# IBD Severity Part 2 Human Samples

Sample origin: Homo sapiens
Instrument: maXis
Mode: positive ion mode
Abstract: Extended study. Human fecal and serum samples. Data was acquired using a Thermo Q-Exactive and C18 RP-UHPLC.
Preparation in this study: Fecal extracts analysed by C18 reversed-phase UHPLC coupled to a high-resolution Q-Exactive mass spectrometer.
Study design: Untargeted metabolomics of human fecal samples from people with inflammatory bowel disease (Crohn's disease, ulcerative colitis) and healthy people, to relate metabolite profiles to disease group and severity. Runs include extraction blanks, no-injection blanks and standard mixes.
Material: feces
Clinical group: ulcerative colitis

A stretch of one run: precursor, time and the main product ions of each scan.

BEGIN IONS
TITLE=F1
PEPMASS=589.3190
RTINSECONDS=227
110.0712 4
177.1079 4
226.1037 4
243.1192 4
303.1701 3
411.0904 4
431.7392 3
438.1721 8
439.1925 4
458.2076 3
573.1230 11
575.1500 4
586.0396 3
586.3055 16
586.8037 10
587.2996 9
589.3115 100
END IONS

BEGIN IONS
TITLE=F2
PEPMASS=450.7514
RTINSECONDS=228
177.1087 9
180.1030 9
258.1666 11
311.0974 15
312.1068 10
325.1193 11
326.1239 21
329.1129 100
330.1215 52
336.1480 8
369.1743 9
413.0880 8
419.0545 9
430.1016 31
431.1123 16
432.1202 21
433.1278 22
436.1846 29
447.7343 16
448.1194 23
449.1320 9
450.7466 78
END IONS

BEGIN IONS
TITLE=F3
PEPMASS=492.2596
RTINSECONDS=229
69.0349 4
129.1026 5
177.1092 4
182.1139 3
220.9375 3
263.1432 4
285.0638 3
312.0680 4
327.6509 3
382.0978 3
404.0811 4
414.1435 3
417.1755 4
436.3808 3
484.0577 3
489.2458 9
489.7490 5
492.2541 100
END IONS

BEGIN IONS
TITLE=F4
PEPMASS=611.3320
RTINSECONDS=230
185.1270 5
207.0658 8
208.0703 4
229.1043 2
261.1285 3
265.1331 2
325.1609 2
327.6760 4
371.1931 4
393.2063 3
394.1962 2
396.1415 4
399.1462 3
468.0829 2
581.3429 3
608.3151 17
608.8170 9
609.2435 3
609.3235 4
611.3255 100
END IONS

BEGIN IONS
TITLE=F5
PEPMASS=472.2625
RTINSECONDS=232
89.0595 6
130.0676 2
136.0778 3
166.0902 5
188.1047 4
208.0975 6
235.0994 3
297.1039 3
300.1413 3
344.1726 5
345.1736 8
346.1486 4
430.1451 3
447.1163 4
451.1376 5
469.1246 3
469.2479 10
469.3041 3
469.7517 3
470.1511 3
470.7447 4
472.2580 100
END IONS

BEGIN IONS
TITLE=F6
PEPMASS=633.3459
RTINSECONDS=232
89.0613 3
133.0862 10
177.1109 3
217.1127 2
226.9510 2
393.2094 3
437.2379 2
462.1634 2
488.1620 2
506.1525 13
541.1774 2
584.9550 2
594.2976 2
622.3524 3
622.8538 3
630.3273 15
630.8352 9
631.1825 2
631.2241 3
631.3366 4
633.3384 100
END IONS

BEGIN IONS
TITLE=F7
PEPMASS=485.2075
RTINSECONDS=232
213.0815 5
243.0883 100
244.0956 35
245.1001 8
257.1241 7
262.1476 5
378.1539 75
379.1577 14
380.1582 8
414.2494 5
420.2977 6
438.3006 5
466.2978 6
END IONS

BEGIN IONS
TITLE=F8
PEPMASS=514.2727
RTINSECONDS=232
133.0873 7
229.1578 10
284.1960 6
327.0735 4
386.7108 5
387.2158 4
388.2727 4
401.9998 5
429.0907 4
438.2338 4
439.4489 4
457.0553 5
496.2811 5
511.7530 6
512.2150 4
512.2589 6
514.2662 100
END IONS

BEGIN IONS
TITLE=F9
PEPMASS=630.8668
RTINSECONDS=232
87.0472 16
89.0573 29
133.0889 32
177.1119 29
194.0838 16
217.1030 18
261.1288 19
287.1536 34
331.1797 16
373.2314 15
429.2739 17
481.2579 20
490.8875 24
506.1577 100
507.1572 21
508.1702 17
520.9374 19
526.3007 19
622.3424 17
END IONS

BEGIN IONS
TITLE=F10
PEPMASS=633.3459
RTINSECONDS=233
89.0597 3
129.1012 2
133.0861 4
137.0587 3
177.1157 2
196.1369 2
197.0843 2
199.1819 2
201.1167 3
217.1131 2
261.1329 3
305.1578 4
343.0771 4
393.2054 2
394.2170 3
473.2823 2
481.2671 2
506.1512 5
630.3297 23
630.8312 5
631.3313 2
633.3381 100
END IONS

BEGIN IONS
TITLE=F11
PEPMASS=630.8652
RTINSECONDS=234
89.0608 74
111.0440 49
133.0864 100
305.1573 31
415.2452 25
463.2488 25
494.7661 23
528.9925 23
546.9706 23
591.1743 24
600.2046 27
END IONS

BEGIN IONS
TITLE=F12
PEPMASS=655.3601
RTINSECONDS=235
89.0596 2
133.0860 10
177.1127 2
287.1527 2
303.1653 2
305.1637 3
331.1842 2
333.0654 2
349.1808 2
355.0435 3
437.2376 2
473.2232 2
486.0862 4
504.1157 3
635.1899 2
640.7149 2
644.3646 2
652.3442 19
652.8470 16
653.3400 2
653.8531 3
655.3511 100
END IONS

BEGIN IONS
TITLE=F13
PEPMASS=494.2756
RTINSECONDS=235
89.0619 5
221.1396 6
311.0816 6
414.0205 5
435.1299 5
441.2218 7
445.0721 5
468.1048 4
474.1150 8
491.1472 7
491.7580 5
492.2531 12
494.2710 100
END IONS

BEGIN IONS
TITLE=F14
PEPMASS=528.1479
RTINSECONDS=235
89.0604 11
180.1017 10
247.9744 5
311.0801 8
393.2130 7
412.3193 16
442.3617 6
490.0408 5
490.1003 7
492.1215 98
493.1175 24
494.1163 15
496.1537 7
510.1298 100
510.2880 8
511.1364 27
512.1332 13
END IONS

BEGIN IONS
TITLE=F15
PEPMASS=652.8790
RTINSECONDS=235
89.0602 30
116.0726 20
133.0862 100
134.0908 23
177.1116 47
229.1641 22
287.1550 25
304.1762 26
333.0646 20
341.1485 78
349.1901 21
355.0477 21
393.2171 31
415.2500 21
433.2012 23
444.1891 26
481.2572 22
486.1085 29
504.1033 66
639.1453 22
649.2442 28
651.2867 27
END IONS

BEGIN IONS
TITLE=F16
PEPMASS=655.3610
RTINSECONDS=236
89.0597 19
133.0886 14
155.0667 4
175.0965 4
177.0912 4
177.1128 12
229.1545 4
287.1488 5
303.1747 6
311.0828 5
331.1466 4
472.1096 4
486.1004 10
487.0942 5
504.1071 9
505.1031 4
569.3184 4
634.2103 4
652.1901 4
652.3458 13
653.3415 7
655.3557 100
END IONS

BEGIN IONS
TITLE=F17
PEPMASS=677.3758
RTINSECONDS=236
86.0979 3
89.0595 10
133.0875 3
166.0876 3
177.1104 3
199.0995 3
269.1395 3
303.1721 2
349.1823 6
350.1880 3
393.2137 3
411.2529 3
438.2446 3
463.2567 3
481.2643 3
569.3160 2
666.3754 4
674.3593 30
674.8631 10
675.3623 3
675.8415 3
677.3658 100
END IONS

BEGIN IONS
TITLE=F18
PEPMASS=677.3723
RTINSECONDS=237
89.0597 5
133.0864 9
169.0655 2
177.1096 3
221.1470 2
244.1231 2
261.1382 2
306.1671 2
318.1731 2
327.1975 2
349.1863 2
393.2107 4
437.2318 4
551.1073 2
565.2964 2
666.3738 3
666.8715 5
674.3539 18
674.8632 14
675.3590 4
675.8584 2
677.3638 100
END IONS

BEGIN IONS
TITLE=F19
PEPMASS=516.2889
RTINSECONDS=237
144.0784 8
387.6816 5
389.1710 6
394.1549 7
462.2621 5
481.1734 5
484.1129 6
502.1269 12
513.2686 5
513.7778 5
514.2160 6
516.2823 100
END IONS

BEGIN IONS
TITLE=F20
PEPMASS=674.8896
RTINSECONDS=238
87.0457 66
89.0597 100
90.9769 41
133.0854 84
175.0981 46
225.1126 42
296.1588 33
303.1716 46
331.1650 39
371.2290 33
375.2041 39
417.0771 34
462.1338 32
481.2622 57
507.3281 33
624.2134 35
642.1602 32
662.7280 33
666.3871 57
END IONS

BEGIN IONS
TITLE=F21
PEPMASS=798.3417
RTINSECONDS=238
301.1167 39
302.1185 22
303.1216 7
371.0853 6
373.1585 5
460.1487 22
461.1510 8
492.1797 12
493.1759 12
514.1869 5
576.1725 6
625.2410 7
626.2460 11
651.5005 6
733.2205 6
766.3096 100
767.3101 27
768.3130 13
798.3394 23
END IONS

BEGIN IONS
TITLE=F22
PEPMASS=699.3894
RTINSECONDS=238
89.0600 19
133.0860 27
177.1117 53
219.1342 17
287.1478 22
288.9264 14
303.1671 38
304.1871 16
349.1844 15
371.2255 23
375.2039 18
542.0595 14
549.0654 17
622.0369 16
644.0115 48
688.3964 20
688.8779 15
696.3757 100
696.8733 80
697.3238 16
697.3782 39
697.8803 14
END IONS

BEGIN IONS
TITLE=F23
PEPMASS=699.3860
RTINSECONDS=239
87.0446 1
89.0586 3
133.0843 7
177.1117 5
261.1305 2
274.1328 1
287.1472 4
303.1703 6
304.1713 2
305.1561 2
393.2091 2
398.2077 4
437.2430 3
637.2286 1
644.0126 4
688.3763 3
689.3898 1
696.3715 11
696.8725 14
697.3714 6
697.8683 2
699.3770 100
END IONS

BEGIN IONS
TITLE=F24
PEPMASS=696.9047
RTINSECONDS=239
131.0692 18
133.0865 75
177.1097 20
180.0999 17
181.1117 16
239.1502 17
243.1310 15
287.1587 20
303.1710 100
371.2240 23
393.2133 19
398.2036 27
417.2060 18
437.2339 27
481.2625 27
525.2823 24
563.2892 22
622.0463 18
681.6461 16
688.3882 27
688.8916 23
694.1399 22
END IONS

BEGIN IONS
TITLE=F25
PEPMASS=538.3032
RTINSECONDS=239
89.0597 4
133.0865 3
140.0795 2
144.0762 8
166.0865 3
181.0922 2
257.1516 2
287.0776 3
303.1772 2
304.1701 2
386.2335 2
447.9248 2
481.7692 2
504.7977 2
535.2350 2
535.2894 8
536.2008 2
536.2800 3
536.7739 3
538.2955 100
END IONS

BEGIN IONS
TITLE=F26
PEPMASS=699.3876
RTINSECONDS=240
89.0601 42
113.0592 14
133.0864 44
134.0882 12
177.1130 27
180.1017 22
261.1275 13
273.1232 9
283.1784 8
303.1728 100
304.1736 25
327.1993 17
393.2024 9
398.2095 34
399.2046 10
419.2265 11
424.8941 10
644.0096 29
696.3654 31
696.8635 23
697.2696 8
697.3601 12
END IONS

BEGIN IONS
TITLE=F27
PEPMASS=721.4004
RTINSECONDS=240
89.0603 12
133.0867 14
175.0985 3
177.1131 3
180.1027 2
199.1074 2
243.1247 3
303.1741 4
310.1917 2
349.1903 3
376.2161 2
393.2076 6
419.2270 4
420.1952 2
437.2334 5
481.2579 3
569.3100 2
710.4149 3
718.3856 10
718.8805 14
719.3863 6
721.3900 100
END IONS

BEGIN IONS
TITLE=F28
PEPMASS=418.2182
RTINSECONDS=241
120.0813 11
121.0860 3
133.0881 2
147.1469 3
180.1042 3
234.1193 6
235.1205 10
249.1396 10
250.1477 2
279.1138 4
293.1291 6
294.1375 100
295.1413 28
296.1456 3
384.0622 6
END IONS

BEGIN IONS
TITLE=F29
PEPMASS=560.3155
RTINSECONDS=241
130.0644 2
133.0875 4
144.0797 2
166.0964 2
177.1114 4
180.0999 2
222.1153 2
273.1320 3
288.9162 2
405.2260 3
516.9680 2
522.0934 4
523.0859 4
540.1030 21
541.1063 13
542.1096 2
543.1077 3
557.8022 5
558.1148 44
558.2878 3
558.8097 4
560.3096 100
END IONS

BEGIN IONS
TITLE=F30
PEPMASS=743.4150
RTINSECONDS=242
131.0698 4
133.0854 9
134.0876 3
177.1148 6
180.1018 6
229.1600 3
283.1758 3
287.1489 4
303.1727 100
304.1726 12
305.1587 6
317.1177 11
442.1982 31
443.1952 3
607.2741 8
608.2870 3
644.0116 7
732.9073 4
740.4006 16
740.9017 18
741.4002 6
741.8976 4
END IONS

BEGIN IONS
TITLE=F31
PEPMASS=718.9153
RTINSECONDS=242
70.0666 15
87.0442 16
89.0603 45
133.0875 100
158.9657 19
175.0980 16
177.1160 44
303.1687 18
349.1698 16
437.2395 19
459.2828 18
494.2429 16
526.2861 15
551.2963 16
622.0325 17
625.2082 16
699.1841 17
710.4067 22
711.4151 16
717.3004 23
END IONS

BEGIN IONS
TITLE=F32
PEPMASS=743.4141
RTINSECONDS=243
89.0607 6
133.0864 10
177.1127 4
180.1038 9
226.9482 2
284.1984 2
303.1728 41
304.1740 5
317.1136 4
349.1881 5
393.2117 3
442.1989 10
443.1956 3
507.2910 3
607.2807 3
644.0068 4
732.4059 2
733.4077 3
740.3921 9
740.8939 10
741.4058 4
743.4040 100
END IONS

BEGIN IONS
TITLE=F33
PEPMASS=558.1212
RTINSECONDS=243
86.0959 6
133.0870 4
299.1378 3
329.1568 3
374.1488 3
432.1793 3
447.8040 3
502.0632 3
504.0855 31
505.0825 13
520.0964 3
522.0176 3
522.0931 99
523.0947 27
524.0991 4
538.0964 5
540.1055 100
541.1087 24
542.1055 8
558.1129 28
END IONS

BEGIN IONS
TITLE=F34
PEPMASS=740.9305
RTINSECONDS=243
87.0448 22
89.0601 62
133.0864 40
177.1139 18
180.1008 30
221.1431 15
239.1531 15
265.1648 18
283.1422 13
302.1543 22
303.1709 100
304.1676 17
317.1141 17
383.2657 13
418.2245 15
437.2332 17
442.2048 24
481.2589 22
607.2773 17
644.0126 16
732.4237 15
732.9189 28
END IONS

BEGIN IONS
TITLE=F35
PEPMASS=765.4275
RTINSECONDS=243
89.0612 15
133.0848 13
139.0625 7
177.1128 15
180.1013 7
261.1473 6
327.2091 5
464.1776 5
622.0321 6
637.1700 6
644.0048 6
645.0213 5
676.7715 6
701.5759 5
754.4242 12
755.4327 7
762.2178 5
762.4186 22
762.9043 17
763.2773 7
763.4210 6
765.4188 100
END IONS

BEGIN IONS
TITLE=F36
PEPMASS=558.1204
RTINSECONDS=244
80.0549 7
84.0815 9
89.0595 10
129.1075 7
195.0729 7
436.1965 7
446.8279 7
502.0640 20
504.0786 43
505.0913 14
509.2804 7
520.0779 23
521.0786 8
522.0934 77
523.0948 67
524.0942 17
525.1035 8
539.0862 7
540.1006 100
541.1033 42
542.1086 11
558.1122 29
END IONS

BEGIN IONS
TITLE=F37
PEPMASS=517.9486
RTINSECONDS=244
238.1108 5
261.1288 4
316.1456 4
325.1532 4
348.1012 4
375.1883 4
393.1983 7
398.3348 6
425.1077 5
425.7304 5
481.2596 6
492.2563 8
502.1342 5
515.3053 5
515.9400 17
516.2225 5
516.2726 25
517.9427 100
END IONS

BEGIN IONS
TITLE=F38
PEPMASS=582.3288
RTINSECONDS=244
124.0749 4
144.0770 5
166.0896 8
339.1701 4
386.8162 3
442.1794 3
446.1694 3
452.2451 4
478.5843 3
561.9825 3
579.3249 4
579.8195 3
582.3221 100
END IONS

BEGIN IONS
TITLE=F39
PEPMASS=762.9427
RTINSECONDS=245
89.0598 29
133.0854 35
140.0667 52
177.1113 66
221.1514 31
232.1278 23
305.1595 25
439.1812 23
470.0597 23
614.3387 32
636.1758 97
637.1665 35
639.1634 26
644.0220 78
715.8289 25
720.5750 24
754.4198 25
759.2736 29
759.3159 34
760.2625 33
762.9346 100
END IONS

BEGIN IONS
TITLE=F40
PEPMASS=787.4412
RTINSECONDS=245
131.0969 38
133.0858 83
177.1113 100
239.1481 41
287.1516 54
415.2523 38
563.2040 37
589.1707 41
654.9312 36
664.8904 42
748.2040 41
776.4249 44
776.9449 56
781.1795 34
784.4254 61
784.9237 80
785.4354 61
END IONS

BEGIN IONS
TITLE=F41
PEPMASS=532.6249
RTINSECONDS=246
84.0437 27
89.0616 40
102.0684 20
133.0871 76
298.2070 23
305.1533 22
307.1537 19
406.4904 19
409.1780 22
414.8367 19
437.2369 30
481.2560 23
492.9390 20
516.2864 25
525.2936 42
530.6090 96
530.9454 100
531.1215 28
END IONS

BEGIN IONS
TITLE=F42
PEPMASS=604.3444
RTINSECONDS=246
89.0581 4
133.0888 5
211.1156 2
227.1390 2
303.1664 3
330.1000 3
452.1299 3
454.1760 2
480.1774 7
481.1885 3
486.3738 2
561.9697 4
574.6023 2
584.6000 3
594.6302 3
601.2413 2
601.3245 3
604.3372 100
END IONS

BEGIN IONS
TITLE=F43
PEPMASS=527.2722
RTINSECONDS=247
89.0602 4
116.0726 3
130.0652 34
131.0679 3
133.0864 5
138.0936 4
177.1110 5
234.9317 2
255.1152 5
256.1142 2
261.1235 13
262.1254 2
273.1248 100
274.1261 22
305.1519 3
393.1886 2
398.2082 4
437.2467 5
474.1093 2
481.2672 3
495.3627 2
525.2787 3
END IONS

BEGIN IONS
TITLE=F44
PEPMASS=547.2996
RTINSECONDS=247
87.0435 15
89.0604 26
133.0853 27
157.0857 15
173.0752 15
177.1120 15
181.0829 14
214.1082 16
305.1577 18
324.9905 12
423.1521 55
437.2397 15
439.1767 21
481.2604 31
486.1660 15
512.6731 15
545.2879 100
545.6204 53
END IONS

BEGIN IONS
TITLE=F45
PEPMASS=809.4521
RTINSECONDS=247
87.0449 6
133.0869 5
419.2419 5
481.2583 5
507.6671 5
798.9381 7
806.2874 5
806.4316 14
806.9540 7
807.4390 7
807.9465 6
809.4446 100
END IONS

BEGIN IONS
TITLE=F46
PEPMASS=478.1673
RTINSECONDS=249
139.0403 2
272.1312 3
299.1024 3
414.1453 3
440.1210 3
441.1290 5
442.1408 100
443.1426 34
444.1467 7
458.1370 4
460.1508 94
461.1557 29
462.1584 10
478.1615 18
END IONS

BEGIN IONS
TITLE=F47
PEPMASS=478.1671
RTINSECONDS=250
110.0667 2
177.0556 5
180.0993 3
281.0602 2
303.1739 2
442.1395 100
443.1450 25
444.1472 2
458.1391 2
460.1011 2
460.1537 65
461.1532 26
462.1564 5
478.1608 20
END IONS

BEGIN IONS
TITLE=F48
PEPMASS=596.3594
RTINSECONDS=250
166.0897 3
180.1014 4
343.1650 23
344.1703 47
345.1775 69
346.1830 11
468.2407 5
469.2559 4
470.2644 100
471.2699 26
472.2757 5
593.3237 12
594.3221 4
596.3524 27
END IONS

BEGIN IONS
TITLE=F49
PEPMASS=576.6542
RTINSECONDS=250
89.0603 46
133.0868 45
148.0391 14
217.1062 13
221.1005 12
252.1375 12
349.1877 21
437.2482 17
452.1691 13
481.2607 30
496.4481 11
503.2457 16
522.3774 12
557.1683 13
558.2781 17
574.1099 16
574.6369 100
574.9716 52
END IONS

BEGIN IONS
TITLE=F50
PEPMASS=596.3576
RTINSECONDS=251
89.0590 17
133.0868 16
177.1110 14
305.1562 14
343.1629 18
344.1688 29
345.1772 28
349.1881 19
393.2015 19
470.2643 61
471.2690 20
481.2722 14
509.0347 17
531.9267 14
569.3230 15
576.6441 27
577.1852 16
581.9590 30
582.3038 15
593.3197 58
594.3297 36
596.3495 100
END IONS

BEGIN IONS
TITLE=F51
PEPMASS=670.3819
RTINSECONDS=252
133.0861 8
166.0878 6
210.1169 5
254.1420 11
536.2050 6
572.4297 7
607.7382 6
667.3647 7
668.2355 7
670.3757 100
END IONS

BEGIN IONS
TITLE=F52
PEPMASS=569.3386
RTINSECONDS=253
130.0643 15
133.0851 3
199.0941 2
317.1141 100
318.1170 11
319.1227 2
434.1674 3
442.1942 6
484.9670 2
504.1637 3
510.2946 2
552.3153 2
567.3418 2
END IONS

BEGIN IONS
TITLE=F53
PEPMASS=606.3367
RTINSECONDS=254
133.0865 8
156.0761 6
166.0868 10
180.1036 21
181.1053 8
301.1558 13
302.1552 10
303.1722 100
304.1725 13
305.1479 7
315.1439 9
441.1013 6
470.2381 5
480.1706 6
482.1463 6
482.2335 21
483.2350 7
525.2847 7
569.3242 7
603.9929 21
604.2458 9
604.3123 29
END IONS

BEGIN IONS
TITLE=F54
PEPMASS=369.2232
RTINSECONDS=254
58.9597 7
119.0847 5
129.0580 10
143.0790 5
144.0820 100
145.0792 7
148.0389 6
159.1175 8
171.1036 10
204.9798 6
226.1448 13
238.1580 6
247.9351 6
267.0800 7
293.0998 12
295.0800 8
313.9463 9
321.0879 9
349.0789 7
353.9498 7
369.2209 17
END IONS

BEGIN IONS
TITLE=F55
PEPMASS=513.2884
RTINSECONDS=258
89.0600 7
114.0588 5
142.9393 7
144.0802 11
166.0903 10
367.9449 7
415.3200 12
437.1258 5
477.1345 5
492.9035 5
494.1352 100
495.1354 37
495.2809 6
496.1414 19
511.2819 25
511.6129 20
513.2814 94
END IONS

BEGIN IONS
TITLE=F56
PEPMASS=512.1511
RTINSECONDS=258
126.0915 4
180.1015 4
322.8559 4
331.1743 5
343.9893 4
431.2559 4
432.0715 4
448.1281 6
453.2073 4
476.1248 100
477.1261 30
494.1359 85
495.1415 37
496.1421 7
510.2422 4
END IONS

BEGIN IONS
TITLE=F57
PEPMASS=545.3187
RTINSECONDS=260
74.0109 5
234.1574 6
271.1430 19
297.1610 28
298.1647 13
303.1768 6
314.1232 6
336.6604 5
362.8650 6
406.2129 12
420.2293 15
421.2365 100
422.1768 10
422.2430 23
439.8115 6
493.0737 5
539.6862 5
543.2913 5
END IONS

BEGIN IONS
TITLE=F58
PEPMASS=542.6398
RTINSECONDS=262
89.0585 59
93.0713 25
133.0865 78
166.0870 55
175.0890 38
177.1132 28
180.1003 28
188.1092 34
210.1195 40
232.1297 35
393.0698 28
418.2289 34
420.2238 56
421.2336 78
422.2378 30
424.9080 26
449.0260 35
468.0450 27
485.0413 24
540.6215 87
540.9625 100
541.1199 30
END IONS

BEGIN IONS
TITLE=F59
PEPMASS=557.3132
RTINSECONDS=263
89.0607 8
133.0909 8
144.0780 10
166.0913 5
177.1113 5
191.7676 3
227.1747 4
273.1240 3
303.1781 4
343.6920 3
375.2024 4
419.2172 5
486.8831 5
490.7814 4
512.6798 4
521.5422 4
537.2205 3
555.2084 5
555.3025 13
555.6349 13
557.3068 100
END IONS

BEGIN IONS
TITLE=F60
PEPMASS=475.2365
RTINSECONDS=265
95.0499 19
141.0519 15
157.1008 12
173.0966 16
178.0778 14
179.0864 15
185.0950 33
187.1116 13
199.1133 14
207.0932 68
229.0730 21
245.1179 12
271.1331 21
281.1891 12
285.1347 30
300.1483 100
301.1526 18
328.1543 44
329.1537 11
351.1954 11
397.2013 22
446.2002 13
END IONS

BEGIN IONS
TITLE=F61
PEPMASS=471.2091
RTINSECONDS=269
141.0522 28
178.0773 7
207.0928 46
208.0949 8
235.1008 21
271.1335 16
300.1462 100
301.1519 14
306.1699 8
328.1529 75
329.1549 9
346.1523 28
353.1819 8
367.1868 7
374.1625 19
417.1895 13
419.1803 8
428.1957 22
431.1909 8
446.2055 55
447.1597 9
456.2005 18
END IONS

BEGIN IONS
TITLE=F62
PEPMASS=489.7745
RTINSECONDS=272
89.0589 9
102.0669 5
124.0760 7
133.0841 6
136.9243 12
144.0773 9
166.0875 6
172.9424 7
177.9478 9
195.9577 9
213.9742 7
407.1116 11
408.1454 6
425.1269 30
427.1250 6
443.1413 100
444.1482 26
445.1419 9
447.1171 6
461.1448 5
463.2362 5
489.7690 12
END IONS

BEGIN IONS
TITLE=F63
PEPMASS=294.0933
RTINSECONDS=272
95.0851 6
115.0542 6
116.0625 13
128.0568 9
140.0468 6
142.0818 6
149.0149 100
150.0176 6
151.0101 13
156.0794 9
157.0870 6
164.0237 7
166.0874 6
174.0549 6
174.1210 5
177.0341 8
184.0751 19
185.0837 21
192.0593 13
220.0546 51
222.0493 7
248.0453 11
END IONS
